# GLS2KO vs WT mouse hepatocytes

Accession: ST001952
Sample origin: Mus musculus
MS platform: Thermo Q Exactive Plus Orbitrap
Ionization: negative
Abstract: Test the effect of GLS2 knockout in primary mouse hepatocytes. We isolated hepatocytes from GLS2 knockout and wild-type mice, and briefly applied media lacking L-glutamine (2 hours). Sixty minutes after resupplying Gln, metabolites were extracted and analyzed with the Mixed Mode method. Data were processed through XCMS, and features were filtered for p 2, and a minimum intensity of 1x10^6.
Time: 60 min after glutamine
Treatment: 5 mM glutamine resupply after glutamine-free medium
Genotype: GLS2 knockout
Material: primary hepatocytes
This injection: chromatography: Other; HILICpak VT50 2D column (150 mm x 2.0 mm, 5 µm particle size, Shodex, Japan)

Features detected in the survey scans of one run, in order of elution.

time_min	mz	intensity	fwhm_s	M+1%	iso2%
1.15	112.0153	3.0e4	84	-	-
1.16	158.0472	4.4e4	9	-	-
1.19	157.0519	4.3e4	8	-	-
1.21	90.0098	9.5e4	23	8	-
1.21	173.1012	9.1e4	95	6	-
1.21	98.8483	6.3e4	11	-	-
1.21	74.9422	4.3e4	14	-	-
1.21	371.1997	3.9e4	10	-	-
1.21	84.9241	3.8e4	14	-	-
1.21	144.0314	3.3e4	7	-	-
1.21	91.9351	3.0e4	11	-	-
1.24	157.0519	4.2e4	3	-	-
1.24	105.0458	3.4e4	8	-	-
1.25	158.0472	4.9e4	9	-	-
1.25	126.9257	4.2e4	8	-	-
1.25	66.0178	4.0e4	57	-	-
1.25	127.2543	3.6e4	5	-	-
1.27	126.8844	4.1e4	16	-	-
1.28	126.2133	8.7e4	5	-	-
1.28	127.6024	8.6e4	4	-	-
1.29	126.8837	4.1e4	9	-	-
1.32	157.0519	4.5e4	7	-	-
1.34	124.0279	4.3e4	11	-	-
1.34	371.1987	3.2e4	3	-	-
1.34	372.6670	3.1e4	3	-	-
1.34	84.9241	2.9e4	12	-	-
1.35	215.8377	1.2e5	84	-	-
1.35	103.0149	1.0e5	21	-	-
1.35	242.1762	8.9e4	6	-	-
1.35	142.9961	8.2e4	83	-	-
1.35	127.6009	6.4e4	5	-	-
1.35	126.2146	6.4e4	5	-	-
1.35	127.2546	6.4e4	6	-	-
1.35	116.9287	3.4e4	4	-	-
1.35	173.0067	3.1e4	3	-	-
1.35	253.8095	3.0e4	4	-	-
1.37	72.9931	2.1e5	12	-	-
1.37	878.5969	1.3e5	4	46	-
1.37	121.0295	8.3e4	3	-	-
1.37	420.2509	6.7e4	6	28	-
1.37	143.0826	5.2e4	97	-	-
1.37	543.2293	5.2e4	3	-	-
1.37	144.0315	4.3e4	12	-	-
1.37	75.0751	3.8e4	26	-	-
1.37	134.8944	3.6e4	5	-	-
1.37	435.0792	3.2e4	5	-	-
1.37	664.4188	3.2e4	4	-	-
1.37	447.2755	3.1e4	3	-	-
1.38	854.5979	1.6e5	4	55	17
1.38	876.5814	9.5e4	4	28	-
1.38	399.2760	4.9e4	5	-	-
1.38	88.0040	4.5e4	94	-	-
1.38	129.0554	3.4e4	57	-	-
1.40	830.5957	2.0e5	7	49	11
1.40	86.0612	3.1e4	11	-	-
1.41	229.1193	1.5e5	10	14	-
1.41	824.5487	1.1e5	8	56	-
1.41	186.0771	9.9e4	11	-	-
1.41	211.1089	4.5e4	10	-	-
1.41	147.0663	4.3e4	11	-	-
1.41	254.1034	3.8e4	10	-	-
1.41	124.0404	3.3e4	11	-	-
1.41	245.1143	3.2e4	11	-	-
1.43	800.5493	1.2e5	7	53	-
1.43	112.0405	4.7e4	14	-	-
1.44	160.9115	4.6e4	10	-	-
1.44	158.9118	4.4e4	12	-	-
1.44	130.0507	4.1e4	100	-	-
1.45	158.0822	1.3e5	17	-	-
1.45	121.0296	1.3e5	10	-	-
1.45	188.0928	1.1e5	10	-	-
1.45	82.0299	9.7e4	18	-	-
1.45	131.0349	9.2e4	10	-	-
1.45	161.0455	7.4e4	11	-	-
1.45	145.0506	7.0e4	10	-	-
1.45	202.0722	5.9e4	11	-	-
1.45	100.9609	5.7e4	10	-	-
1.45	776.5501	4.8e4	7	42	29
1.45	246.0983	4.6e4	11	-	-
1.45	214.1085	4.2e4	12	-	-
1.45	129.0193	3.8e4	12	-	-
1.45	174.1135	3.7e4	9	-	-
1.45	156.0666	3.5e4	46	-	-
1.45	104.0353	3.1e4	15	-	-
1.45	212.0929	3.1e4	12	-	-
1.45	172.0631	2.9e4	9	-	-
1.47	126.9258	7.6e4	5	-	-
1.47	126.5564	6.4e4	4	-	-
1.47	100.0040	4.4e4	13	-	-
1.48	340.2497	1.5e5	6	17	-
1.48	126.8852	9.9e4	7	-	-
1.48	818.5595	4.1e4	6	54	-
1.48	356.2448	4.0e4	8	-	-
1.48	168.0667	3.1e4	11	-	-
1.48	259.8131	3.0e4	14	-	-
1.50	126.8582	1.0e5	20	-	-
1.50	342.2654	6.2e4	7	18	-
1.50	834.5538	4.4e4	4	58	-
1.50	66.0097	3.5e4	10	-	-
1.50	140.0717	3.4e4	12	-	-
1.51	126.8854	8.7e4	4	-	-
1.53	360.2761	4.0e4	4	-	-
1.54	371.9334	2.0e5	3	-	-
1.54	116.9346	1.0e5	15	-	-
1.54	126.7598	1.0e5	4	-	-
1.54	242.9898	8.3e4	4	-	-
1.54	766.5447	6.3e4	3	-	-
1.54	358.2605	3.1e4	10	-	-
1.56	568.3634	1.8e5	4	-	-
1.56	564.3323	1.6e5	3	-	-
1.56	480.3098	1.3e5	3	-	-
1.56	452.2787	1.1e5	3	-	-
1.56	360.7151	9.2e4	8	-	-
1.56	566.3476	7.0e4	3	-	-
1.56	362.7147	6.9e4	9	-	-
1.56	96.9601	5.4e4	4	-	-
1.56	524.2780	5.2e4	3	-	-
1.56	311.1688	3.9e4	4	-	-
1.56	198.1136	3.6e4	15	-	-
1.57	114.9900	2.0e5	5	-	-
1.57	187.1089	9.7e4	4	-	-
1.57	210.8665	8.6e4	4	-	-
1.57	228.9941	7.8e4	4	-	-
1.57	339.2333	3.2e4	4	-	-
1.59	113.0245	7.4e4	3	-	-
1.59	113.0025	6.1e4	4	-	-
1.59	331.2355	4.8e4	4	-	-
1.60	720.7842	2.3e5	3	-	-
1.60	788.7719	1.7e5	3	-	-
1.60	570.8307	1.4e5	3	-	-
1.60	638.8191	1.1e5	3	-	-
1.61	892.7996	2.4e5	3	24	-
1.61	748.8394	1.9e5	2	7	-
1.61	840.7880	1.9e5	3	-	-
1.61	908.7737	1.6e5	3	-	-
1.61	858.8083	1.2e5	2	-	-
1.61	714.8439	9.6e4	3	-	-
1.61	68.9954	3.9e4	7	-	-
1.61	96.0329	3.7e4	3	-	-
1.61	171.0276	3.1e4	7	-	-
1.63	774.8453	2.3e5	8	21	-
1.63	782.8326	2.2e5	3	-	-
1.63	842.8341	1.9e5	7	-	-
1.63	816.8256	1.5e5	3	-	-
1.63	706.8559	1.5e5	8	-	-
1.63	910.8194	1.3e5	8	-	-
1.63	112.6926	1.1e5	10	-	-
1.63	742.8489	7.2e4	4	-	-
1.63	574.8621	4.7e4	4	-	-
1.63	783.3334	4.3e4	4	-	-
1.63	642.8502	3.9e4	3	-	-
1.64	944.8157	1.9e5	8	28	-
1.64	113.2793	9.8e4	7	-	-
1.64	835.3459	8.8e4	8	96	-
1.64	113.0105	7.9e4	8	-	-
1.64	801.8531	7.8e4	6	-	-
1.64	869.3416	6.3e4	9	54	-
1.64	112.9615	5.4e4	5	-	-
1.64	741.3511	5.0e4	8	-	-
1.64	775.3485	4.9e4	3	97	-
1.64	707.3584	4.0e4	4	-	-
1.65	84.9907	1.5e5	11	-	-
1.65	112.9464	1.4e5	7	-	-
1.65	759.3735	9.5e4	8	59	-
1.65	699.3712	7.6e4	8	68	-
1.67	698.8692	2.4e5	8	21	-
1.67	248.5585	1.6e5	8	-	-
1.67	725.3771	1.4e5	7	-	-
1.67	767.3601	1.1e5	8	64	-
1.67	316.3707	1.1e5	8	-	-
1.67	733.3637	7.3e4	8	90	-
1.67	384.1630	6.2e4	7	-	-
1.67	861.3537	5.4e4	7	-	-
1.67	937.3271	5.2e4	5	-	-
1.67	903.3346	5.2e4	5	87	-
1.67	127.0013	4.4e4	16	-	-
1.67	451.9367	4.3e4	8	-	-
1.67	695.8599	3.9e4	11	-	-
1.67	330.9639	3.5e4	5	-	-
1.68	793.3663	1.2e5	6	140	-
1.68	936.8259	1.2e5	7	24	-
1.68	691.3848	1.2e5	5	-	-
1.68	827.3589	1.0e5	6	-	-
1.68	664.8741	1.0e5	8	33	-
1.68	843.3347	6.7e4	5	65	-
1.68	809.3395	5.9e4	6	-	-
1.68	657.3886	5.9e4	5	-	-
1.68	929.3408	5.5e4	6	102	-
1.68	810.8386	5.4e4	8	-	-
1.68	622.8937	4.9e4	7	-	-
1.68	694.8657	4.5e4	13	-	-
1.68	895.3476	4.3e4	7	-	-
1.68	911.3218	4.1e4	7	-	-
1.68	113.9809	3.8e4	12	-	-
1.70	868.8402	2.1e5	8	21	-
1.70	894.8462	2.0e5	5	11	-
1.70	249.3621	1.7e5	8	-	-
1.70	902.8325	1.6e5	8	29	-
1.70	112.9465	1.3e5	12	-	-
1.70	113.5705	1.2e5	8	-	-
